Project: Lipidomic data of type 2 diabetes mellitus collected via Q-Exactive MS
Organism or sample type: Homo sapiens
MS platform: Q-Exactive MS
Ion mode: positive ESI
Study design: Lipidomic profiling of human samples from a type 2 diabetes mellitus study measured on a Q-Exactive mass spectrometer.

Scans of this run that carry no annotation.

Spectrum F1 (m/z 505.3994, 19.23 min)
m/z          intensidade
59.0611      999
60.0815      209
92.0210      105
304.1779     13
85.1014      12
100.1127     12
163.8966     11
99.0934      11
216.9235     11
57.0706      10

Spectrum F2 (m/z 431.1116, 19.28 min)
m/z          intensidade
195.0358     999
116.9680     980
237.0824     739
134.9784     65
152.9885     34
238.0859     32
196.0390     26
117.9715     14

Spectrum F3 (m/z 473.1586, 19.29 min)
m/z          intensidade
195.0359     999
116.9681     948
237.0825     842
134.9784     68
238.0858     35
152.9890     33
196.0396     25
413.2636     15
117.9714     15

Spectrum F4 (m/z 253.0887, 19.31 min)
m/z          intensidade
108.9267     999
59.0611      892
168.9837     712
116.9681     455
195.0358     427
132.9628     228
126.9370     160
211.0307     84
150.9729     51
193.0022     41

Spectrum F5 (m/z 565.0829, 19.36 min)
m/z          intensidade
195.0359     999
371.0538     722
116.9681     643
329.0068     94
268.9493     68
310.9961     49
118.9837     40
184.8555     35
134.9783     31
372.0572     31

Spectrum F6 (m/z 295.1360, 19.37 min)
m/z          intensidade
195.0359     999
116.9681     783
237.0826     679
277.2159     83
90.9770      48
59.0612      39
238.0857     39
69.0705      37
237.0603     36
95.0860      34

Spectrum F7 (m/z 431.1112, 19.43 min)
m/z          intensidade
195.0358     999
116.9680     813
237.0825     788
134.9784     64
152.9889     39
238.0855     22
196.0392     18
90.9770      15
194.0520     14

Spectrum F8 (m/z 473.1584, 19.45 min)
m/z          intensidade
195.0358     999
116.9680     881
237.0824     839
134.9784     72
196.0392     33
238.0866     32
152.9889     32
413.2633     23

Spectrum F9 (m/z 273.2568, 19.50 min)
m/z          intensidade
273.2565     999
95.0859      412
119.0853     243
109.1015     153
107.0856     150
133.1012     147
81.0704      147
93.0704      107
105.0701     106
161.1328     103

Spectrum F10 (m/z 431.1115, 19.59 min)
m/z          intensidade
195.0359     999
116.9681     901
237.0825     742
134.9785     51
152.9887     29
238.0855     27
196.0391     25
118.9835     10

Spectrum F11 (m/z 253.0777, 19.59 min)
m/z          intensidade
108.9267     999
168.9837     752
59.0611      608
116.9681     377
195.0359     287
132.9628     211
126.9369     167
211.0305     96
150.9729     45
150.9559     37

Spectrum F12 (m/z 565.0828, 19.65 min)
m/z          intensidade
195.0358     999
371.0537     694
116.9681     585
329.0069     90
268.9492     64
310.9958     64
118.9837     40
184.8559     32
353.0416     31
159.0145     30

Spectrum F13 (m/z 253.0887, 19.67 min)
m/z          intensidade
108.9268     999
168.9838     757
59.0612      720
116.9682     384
195.0359     309
132.9628     228
126.9371     182
211.0305     87
90.9165      43
150.9733     40

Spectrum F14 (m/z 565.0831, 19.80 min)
m/z          intensidade
195.0359     999
371.0538     622
116.9681     614
329.0069     92
268.9495     69
310.9962     58
118.9837     40
372.0583     35
184.8560     34
159.0147     29

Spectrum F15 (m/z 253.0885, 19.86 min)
m/z          intensidade
108.9267     999
168.9837     733
59.0611      494
116.9681     299
195.0359     224
132.9628     205
126.9370     183
211.0307     94
150.9734     49
90.9165      37

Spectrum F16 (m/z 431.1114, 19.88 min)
m/z          intensidade
195.0358     999
116.9680     860
237.0825     698
134.9785     61
152.9888     30
238.0857     22
196.0385     17
92.0210      13

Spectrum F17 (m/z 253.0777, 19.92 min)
m/z          intensidade
108.9267     999
168.9837     739
59.0611      472
116.9681     254
132.9628     241
195.0359     220
126.9370     178
211.0307     95
150.9730     53
193.0025     34

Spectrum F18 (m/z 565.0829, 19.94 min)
m/z          intensidade
195.0358     999
116.9680     621
371.0536     547
329.0066     80
268.9493     72
310.9957     46
118.9836     32
159.0142     31
184.8556     30
134.9784     26

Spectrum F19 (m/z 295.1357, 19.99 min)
m/z          intensidade
195.0358     999
116.9680     724
237.0825     671
59.0611      72
277.2151     28
134.9781     23
67.0548      18
97.1015      17
90.9768      17
152.9889     16

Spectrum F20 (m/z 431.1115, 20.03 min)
m/z          intensidade
195.0359     999
237.0825     860
116.9681     763
134.9785     55
152.9887     32
238.0862     26
196.0386     23
194.0516     10

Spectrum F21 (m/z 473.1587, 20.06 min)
m/z          intensidade
195.0358     999
237.0825     924
116.9680     806
134.9783     64
238.0854     48
196.0392     36
152.9890     24
413.2660     15

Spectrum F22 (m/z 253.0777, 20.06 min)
m/z          intensidade
108.9267     999
168.9837     767
59.0611      456
116.9681     280
195.0359     232
132.9628     207
126.9369     177
211.0305     107
150.9733     50
193.0024     34

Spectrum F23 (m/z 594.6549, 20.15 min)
m/z          intensidade
356.3880     999
357.3911     107
338.3771     74
57.0707      72
594.6637     44
71.0863      41
85.1018      34
356.3433     28

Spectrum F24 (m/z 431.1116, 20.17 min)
m/z          intensidade
195.0359     999
116.9681     965
237.0826     751
134.9784     54
152.9891     31
238.0857     23
196.0396     20
92.0219      13

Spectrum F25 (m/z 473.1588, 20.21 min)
m/z          intensidade
195.0359     999
237.0826     916
116.9681     830
134.9785     52
238.0856     34
196.0394     34
152.9890     26
413.2648     17

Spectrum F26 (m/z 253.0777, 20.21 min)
m/z          intensidade
108.9268     999
168.9838     801
59.0612      419
116.9681     242
132.9629     218
195.0359     206
126.9371     180
211.0307     100
150.9732     42
150.9554     42

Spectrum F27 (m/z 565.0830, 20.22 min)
m/z          intensidade
195.0359     999
371.0538     763
116.9681     614
329.0072     102
268.9490     72
310.9960     52
118.9837     45
372.0572     43
184.8560     31
353.0428     31

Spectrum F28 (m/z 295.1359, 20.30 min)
m/z          intensidade
195.0358     999
116.9681     839
237.0826     654
59.0611      65
134.9787     56
90.9769      29
238.0857     22
196.0385     20
152.9889     19
81.0703      19

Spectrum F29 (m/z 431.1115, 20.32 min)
m/z          intensidade
195.0357     999
116.9680     860
237.0823     622
134.9785     56
152.9889     29
196.0392     24
238.0847     18
118.9834     10

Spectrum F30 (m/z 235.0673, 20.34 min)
m/z          intensidade
193.0202     999
156.9990     467
132.9629     357
114.9525     264
116.9681     264
108.9267     143
195.0359     143
128.9680     90
235.0672     88
130.9837     78

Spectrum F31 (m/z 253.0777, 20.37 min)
m/z          intensidade
108.9268     999
168.9838     790
59.0611      392
116.9681     243
132.9629     213
195.0358     184
126.9371     172
211.0307     96
150.9733     40
90.9163      40

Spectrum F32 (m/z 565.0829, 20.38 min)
m/z          intensidade
195.0358     999
371.0537     717
116.9680     650
329.0063     87
268.9491     69
310.9962     59
118.9836     37
372.0574     36
184.8560     32
159.0145     30

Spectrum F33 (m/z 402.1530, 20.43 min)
m/z          intensidade
374.1468     999
241.0944     202
402.1523     173
70.0533      166
83.0610      146
173.0206     117
375.1493     115
212.0683     92
257.0894     87
200.0678     85

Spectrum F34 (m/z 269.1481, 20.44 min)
m/z          intensidade
215.1263     999
242.1369     815
56.0502      398
269.1473     370
160.0841     219
209.0203     203
116.9680     164
188.1150     147
187.0948     100
92.0236      93

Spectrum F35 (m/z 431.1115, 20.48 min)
m/z          intensidade
195.0358     999
116.9680     851
237.0825     797
134.9786     54
152.9891     29
238.0857     20
196.0394     18
92.0218      12

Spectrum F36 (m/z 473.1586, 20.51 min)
m/z          intensidade
195.0359     999
116.9681     701
237.0825     579
134.9784     50
196.0390     35
238.0856     32
152.9890     28
413.2644     14

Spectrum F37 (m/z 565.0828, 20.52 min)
m/z          intensidade
195.0359     999
371.0538     635
116.9681     622
329.0065     93
268.9491     76
310.9960     60
118.9838     40
184.8558     32
353.0434     30
159.0147     28

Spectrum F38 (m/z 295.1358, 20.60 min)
m/z          intensidade
195.0359     999
116.9681     782
237.0826     600
277.2160     52
59.0611      50
90.9768      49
134.9783     48
67.0550      18
152.9890     18
158.9643     18

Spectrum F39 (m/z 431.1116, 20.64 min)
m/z          intensidade
195.0359     999
116.9681     902
237.0826     755
134.9786     54
152.9887     35
238.0858     28
196.0392     18
92.0230      11

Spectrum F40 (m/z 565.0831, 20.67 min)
m/z          intensidade
195.0359     999
371.0538     620
116.9681     616
329.0067     92
268.9494     66
310.9961     62
118.9837     39
184.8557     34
372.0564     33
196.0395     31

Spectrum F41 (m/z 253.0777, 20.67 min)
m/z          intensidade
108.9267     999
168.9837     782
59.0611      338
116.9681     235
132.9628     177
126.9370     155
195.0359     148
211.0308     92
150.9732     59
90.9164      36

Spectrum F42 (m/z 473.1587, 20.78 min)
m/z          intensidade
195.0359     999
237.0826     939
116.9681     851
134.9786     58
238.0859     47
196.0392     32
152.9890     28
413.2648     13
117.9715     11

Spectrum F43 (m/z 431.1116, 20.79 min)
m/z          intensidade
195.0359     999
116.9681     766
237.0826     659
134.9785     46
238.0856     31
152.9890     24
196.0389     23

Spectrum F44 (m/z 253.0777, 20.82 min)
m/z          intensidade
108.9268     999
168.9838     781
59.0612      345
116.9681     253
132.9629     204
126.9370     161
195.0360     150
211.0309     113
150.9733     50
90.9165      39

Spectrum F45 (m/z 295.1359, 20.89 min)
m/z          intensidade
195.0359     999
116.9681     802
237.0826     721
59.0612      78
90.9769      55
277.2170     45
134.9788     27
238.0859     20
92.0226      20
237.0577     19

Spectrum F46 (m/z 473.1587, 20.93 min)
m/z          intensidade
195.0359     999
116.9681     838
237.0826     783
134.9785     55
152.9890     40
238.0860     38
196.0393     28
413.2671     22
92.0215      13

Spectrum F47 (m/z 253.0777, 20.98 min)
m/z          intensidade
108.9268     999
168.9838     807
59.0612      328
132.9629     230
116.9681     220
126.9370     153
195.0360     153
211.0306     99
150.9735     46
90.9164      37

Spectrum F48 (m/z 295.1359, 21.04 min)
m/z          intensidade
195.0359     999
116.9681     767
237.0826     626
59.0610      64
90.9769      52
134.9781     46
277.2157     26
152.9896     21
195.0092     16
158.9642     16

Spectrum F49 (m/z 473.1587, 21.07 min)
m/z          intensidade
237.0825     999
195.0358     861
116.9681     846
134.9785     54
238.0860     45
152.9888     29
196.0393     26
413.2656     20

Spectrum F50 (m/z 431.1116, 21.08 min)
m/z          intensidade
195.0359     999
116.9681     800
237.0826     576
134.9784     54
152.9889     31
238.0851     23
196.0395     21

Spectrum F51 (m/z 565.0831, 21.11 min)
m/z          intensidade
195.0359     999
371.0538     679
116.9681     599
329.0068     90
268.9496     58
310.9964     57
118.9837     42
184.8557     35
372.0569     33
159.0148     33

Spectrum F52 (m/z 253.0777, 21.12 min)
m/z          intensidade
108.9268     999
168.9837     836
59.0611      378
116.9681     225
132.9629     215
126.9370     178
195.0359     161
211.0305     115
150.9733     51
90.9166      31

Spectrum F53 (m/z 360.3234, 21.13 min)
m/z          intensidade
360.3224     999
125.1073     365
195.0359     170
116.9681     116
231.9805     84
80.9482      72

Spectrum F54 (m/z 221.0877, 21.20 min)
m/z          intensidade
118.9837     999
221.0890     795
161.0300     389
179.0409     141
116.9680     72
104.9681     71
90.9527      59
136.9946     35
51.8974      28
90.9333      28

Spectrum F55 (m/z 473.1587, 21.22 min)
m/z          intensidade
195.0358     999
237.0826     956
116.9681     907
134.9784     51
238.0860     43
152.9890     38
196.0394     34
413.2660     32

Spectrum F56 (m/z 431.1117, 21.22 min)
m/z          intensidade
195.0359     999
116.9681     715
237.0826     610
134.9784     50
152.9888     23
238.0868     22
196.0401     17

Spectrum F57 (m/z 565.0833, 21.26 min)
m/z          intensidade
195.0359     999
371.0537     701
116.9681     606
329.0068     98
268.9491     62
310.9958     61
118.9836     44
184.8558     39
372.0576     34
353.0444     27

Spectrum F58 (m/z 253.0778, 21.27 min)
m/z          intensidade
108.9268     999
168.9838     750
59.0611      696
116.9681     350
195.0359     313
132.9629     207
126.9370     166
211.0305     121
150.9734     43
90.9164      32

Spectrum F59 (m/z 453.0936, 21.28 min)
m/z          intensidade
259.0646     999
217.0176     424
89.0600      148
155.0696     80
163.1327     42
57.0705      40
73.0291      39
60.0814      38
133.0861     35
260.0676     30

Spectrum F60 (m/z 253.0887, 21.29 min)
m/z          intensidade
108.9267     999
59.0611      803
168.9837     782
116.9681     436
195.0358     369
132.9628     219
126.9369     162
211.0305     95
90.9162      41
150.9730     39

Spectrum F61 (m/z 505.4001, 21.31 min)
m/z          intensidade
59.0612      999
60.0816      185
92.0245      52
92.0182      51
90.9770      18
470.3441     15

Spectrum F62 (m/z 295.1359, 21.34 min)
m/z          intensidade
195.0358     999
116.9681     885
237.0826     594
90.9769      148
59.0611      88
134.9784     33
158.9640     32
196.0401     31
152.9893     30
238.0863     25

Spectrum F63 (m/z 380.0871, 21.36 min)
m/z          intensidade
195.0359     999
116.9681     844
186.0577     646
92.0201      104
89.0601      38
90.9770      33
134.9781     29
106.0656     28
187.0605     25
92.0253      24

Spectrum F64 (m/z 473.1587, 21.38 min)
m/z          intensidade
195.0359     999
116.9681     881
237.0826     761
413.2671     75
134.9787     74
196.0395     35
238.0858     32
152.9889     29

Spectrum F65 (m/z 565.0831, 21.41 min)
m/z          intensidade
195.0359     999
116.9681     568
371.0539     563
329.0069     86
268.9496     70
310.9961     64
89.0602      48
118.9839     41
353.0437     34
192.8974     30

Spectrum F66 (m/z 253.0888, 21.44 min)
m/z          intensidade
59.0611      999
108.9267     611
168.9837     514
195.0358     430
116.9680     427
132.9628     158
126.9371     91
211.0304     51
60.0563      30
150.9733     30

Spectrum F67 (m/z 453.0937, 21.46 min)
m/z          intensidade
259.0644     999
217.0173     407
89.0600      165
163.1323     68
317.1939     45
155.0699     43
90.9768      37
260.0675     36
58.0658      35
156.9062     32

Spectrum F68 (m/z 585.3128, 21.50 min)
m/z          intensidade
195.0358     999
116.9679     798
128.9538     115
73.0292      102
92.0208      41
474.1116     33
89.0602      30
482.9981     29
129.0184     28
84.8940      27

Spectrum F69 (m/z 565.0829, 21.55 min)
m/z          intensidade
195.0359     999
371.0536     689
116.9681     616
329.0069     100
268.9493     71
89.0601      64
310.9963     61
118.9836     41
372.0571     37
133.0858     30

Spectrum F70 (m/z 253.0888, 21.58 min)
m/z          intensidade
59.0611      999
116.9681     486
195.0358     467
108.9267     452
168.9838     302
132.9628     136
126.9369     100
211.0307     35
150.9555     31
193.0031     23

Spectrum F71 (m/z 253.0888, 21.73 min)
m/z          intensidade
59.0611      999
195.0359     537
116.9681     473
108.9268     441
168.9837     337
132.9628     117
126.9369     75
211.0313     38
193.0026     19
90.9163      19

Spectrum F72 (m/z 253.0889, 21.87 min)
m/z          intensidade
59.0611      999
116.9681     471
195.0360     445
108.9268     338
168.9837     242
132.9627     97
126.9372     67
211.0311     34
134.9791     19
193.0032     15

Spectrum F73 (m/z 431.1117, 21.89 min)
m/z          intensidade
116.9681     999
195.0360     811
237.0828     636
134.9786     97
92.0209      23
90.9772      21
237.1071     21
325.1088     19
164.9209     19
85.0653      18

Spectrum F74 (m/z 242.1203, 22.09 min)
m/z          intensidade
242.1201     999
106.0652     383
98.9758      335
116.9861     152
92.0215      125
214.0880     29
117.0222     26
158.0125     26
140.0017     25
112.0720     24

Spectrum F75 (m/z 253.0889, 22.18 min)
m/z          intensidade
59.0611      999
195.0359     476
116.9681     459
108.9266     290
168.9834     174
132.9622     73
126.9369     43
193.0029     15
150.9555     15
134.9786     14

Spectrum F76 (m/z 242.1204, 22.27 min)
m/z          intensidade
242.1202     999
98.9757      288
106.0653     284
116.9860     117
134.9962     35
158.0126     30
140.0022     25
92.0213      24
141.0930     21
210.1880     20

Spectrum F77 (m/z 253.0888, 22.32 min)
m/z          intensidade
59.0611      999
195.0359     491
116.9681     435
108.9267     319
168.9838     200
132.9628     89
92.0214      46
126.9366     30
150.9559     18
134.9781     18

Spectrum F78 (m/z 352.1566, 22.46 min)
m/z          intensidade
324.1500     999
281.1333     195
123.0241     180
212.0864     134
352.1560     124
191.0977     123
150.0712     99
162.0710     97
266.1082     96
83.0609      96

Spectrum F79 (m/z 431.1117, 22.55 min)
m/z          intensidade
116.9682     999
195.0357     904
237.0824     773
92.0214      332
134.9778     92
85.0652      84
184.0366     76
90.1283      70
171.9338     67
224.8140     62

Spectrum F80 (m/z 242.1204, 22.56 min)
m/z          intensidade
242.1202     999
98.9757      369
106.0654     322
116.9859     160
158.0129     40
134.9964     39
140.0018     32
214.0887     28
236.0419     20

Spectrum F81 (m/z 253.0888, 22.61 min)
m/z          intensidade
59.0611      999
116.9681     503
195.0360     461
108.9267     307
168.9838     196
132.9631     89
92.0227      29
193.0027     25
126.9368     23
211.0311     18

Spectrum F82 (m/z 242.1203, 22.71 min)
m/z          intensidade
242.1202     999
106.0654     285
98.9758      215
116.9860     120
92.0229      88
158.0120     36
134.9964     35
140.0012     31
59.0437      20

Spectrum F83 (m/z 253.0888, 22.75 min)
m/z          intensidade
59.0611      999
116.9681     446
195.0357     390
108.9266     301
168.9836     138
132.9626     82
126.9370     48
193.0031     20
150.9555     20
134.9783     14

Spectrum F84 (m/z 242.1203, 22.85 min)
m/z          intensidade
242.1202     999
106.0652     321
98.9757      259
116.9858     119
92.0217      40
117.0224     29
196.0790     28
158.0119     26
214.0879     25
137.0073     20

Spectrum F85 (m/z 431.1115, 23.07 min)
m/z          intensidade
116.9680     999
195.0356     849
237.0833     826
85.0653      95
134.9776     93
75.0492      53
72.0152      50

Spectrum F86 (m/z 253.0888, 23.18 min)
m/z          intensidade
59.0611      999
116.9681     498
195.0359     435
108.9268     252
168.9836     191
132.9629     73
126.9372     62
211.0309     20
98.9843      17
150.9556     16

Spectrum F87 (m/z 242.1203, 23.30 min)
m/z          intensidade
242.1198     999
106.0653     305
98.9757      248
116.9860     125
196.0779     30
134.9963     29
158.0117     29
237.0050     23
70.0303      16

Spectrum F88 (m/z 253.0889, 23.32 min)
m/z          intensidade
59.0612      999
116.9681     557
195.0358     429
108.9268     315
168.9837     165
132.9628     95
126.9371     57
193.0027     42
150.9554     25
90.9165      22

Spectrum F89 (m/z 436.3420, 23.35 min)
m/z          intensidade
149.0231     999
92.0200      200
167.0336     103
71.0861      96
57.0707      65
376.2637     58
248.8472     56
150.0259     52
356.1262     42
192.9046     42

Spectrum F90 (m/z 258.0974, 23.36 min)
m/z          intensidade
217.0176     999
258.0966     775
106.0652     187
94.0271      32
157.8637     32
160.9146     32
90.0494      26

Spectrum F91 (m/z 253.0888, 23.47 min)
m/z          intensidade
59.0611      999
116.9681     483
195.0360     419
108.9267     300
168.9836     204
132.9632     81
126.9373     27
92.0200      23
193.0035     21
152.9885     16

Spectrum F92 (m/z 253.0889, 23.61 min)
m/z          intensidade
59.0611      999
116.9681     459
195.0361     400
108.9267     297
168.9839     197
132.9631     120
126.9368     75
92.0201      26
150.9554     19
98.9849      15

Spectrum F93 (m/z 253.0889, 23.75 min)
m/z          intensidade
59.0611      999
116.9681     487
195.0359     473
108.9267     288
168.9842     182
132.9627     73
126.9370     61
193.0024     26
150.9554     23
211.0297     17

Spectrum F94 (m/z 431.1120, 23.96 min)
m/z          intensidade
116.9681     999
195.0358     913
237.0827     519
90.9770      107
224.2475     75
85.0652      75
359.4351     75
217.8625     69
236.1964     65
64.9696      62

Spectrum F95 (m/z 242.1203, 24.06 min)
m/z          intensidade
242.1201     999
106.0652     342
98.9755      245
116.9860     155
117.0225     32
140.0016     28
168.0464     26
226.1036     23
158.0124     22
214.0887     21

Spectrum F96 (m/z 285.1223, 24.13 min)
m/z          intensidade
116.9678     999
150.9555     228
193.0023     225
283.3459     140
187.9130     132
213.1783     128
80.9484      124
128.0090     116
113.9187     111
57.0707      109

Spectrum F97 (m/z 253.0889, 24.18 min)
m/z          intensidade
59.0611      999
195.0359     455
116.9681     415
108.9267     271
168.9837     201
132.9631     81
126.9372     51
92.0204      20
211.0314     19
193.0021     16

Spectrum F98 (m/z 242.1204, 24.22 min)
m/z          intensidade
242.1199     999
106.0653     341
98.9755      213
116.9860     49
196.0780     33
134.9966     21
140.0015     21
220.1466     20

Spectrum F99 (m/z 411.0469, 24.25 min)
m/z          intensidade
217.0179     999
92.0199      202
59.0611      187
92.0251      83
155.0100     62
393.2354     60
112.0996     51

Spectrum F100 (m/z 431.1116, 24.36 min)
m/z          intensidade
116.9679     999
195.0359     763
237.0830     667
85.0650      123
134.9789     80
90.9766      71
130.0381     69
339.2888     65
161.9440     64
69.9394      57
